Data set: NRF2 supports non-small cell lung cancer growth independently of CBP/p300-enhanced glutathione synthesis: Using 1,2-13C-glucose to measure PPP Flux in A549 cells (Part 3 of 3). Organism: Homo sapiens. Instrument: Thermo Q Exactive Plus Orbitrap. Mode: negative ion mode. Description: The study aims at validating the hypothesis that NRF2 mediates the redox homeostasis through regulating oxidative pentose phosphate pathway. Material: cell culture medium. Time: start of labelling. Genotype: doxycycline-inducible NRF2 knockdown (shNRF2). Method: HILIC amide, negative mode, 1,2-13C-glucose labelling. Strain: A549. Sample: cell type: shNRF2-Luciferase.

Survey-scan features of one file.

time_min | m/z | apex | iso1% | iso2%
0.97 | 203.111 | 1.7e5 | - | -
0.97 | 412.219 | 1.5e5 | - | -
0.97 | 353.210 | 1.4e5 | - | -
0.97 | 411.235 | 1.2e5 | - | -
0.97 | 112.981 | 1.2e5 | - | -
0.97 | 209.012 | 8.3e4 | - | -
0.98 | 299.044 | 1.1e6 | 15 | -
0.98 | 337.236 | 7.5e5 | 26 | -
0.98 | 237.149 | 6.0e5 | 17 | -
0.98 | 253.217 | 4.2e5 | - | -
0.98 | 410.222 | 4.0e5 | - | -
0.98 | 171.102 | 3.7e5 | - | -
0.98 | 154.993 | 2.7e5 | - | -
0.98 | 492.181 | 2.6e5 | - | -
0.98 | 511.473 | 2.6e5 | - | -
0.98 | 393.268 | 1.9e5 | - | -
0.98 | 74.989 | 1.6e5 | - | -
0.98 | 169.123 | 1.3e5 | - | -
0.98 | 194.996 | 1.0e5 | - | -
0.98 | 171.873 | 1.0e5 | - | -
0.98 | 121.943 | 8.5e4 | - | -
0.98 | 315.058 | 1.4e6 | 14 | 15
0.98 | 119.016 | 1.2e6 | 7 | -
0.98 | 207.012 | 8.9e5 | - | -
0.98 | 375.042 | 6.2e5 | - | -
0.98 | 249.103 | 3.9e5 | - | -
0.98 | 279.233 | 3.5e5 | - | -
0.98 | 118.926 | 2.9e5 | - | -
0.98 | 169.992 | 2.5e5 | - | -
0.98 | 187.097 | 1.7e5 | - | -
0.98 | 243.053 | 1.7e5 | - | -
0.98 | 235.134 | 1.7e5 | - | -
0.98 | 413.222 | 1.5e5 | - | -
0.98 | 434.012 | 1.4e5 | - | -
0.98 | 178.842 | 1.2e5 | - | -
0.98 | 221.103 | 1.2e5 | - | -
0.98 | 112.014 | 9.8e4 | - | -
0.98 | 197.118 | 8.7e4 | - | -
0.99 | 374.045 | 1.1e6 | - | -
0.99 | 127.000 | 9.6e5 | - | -
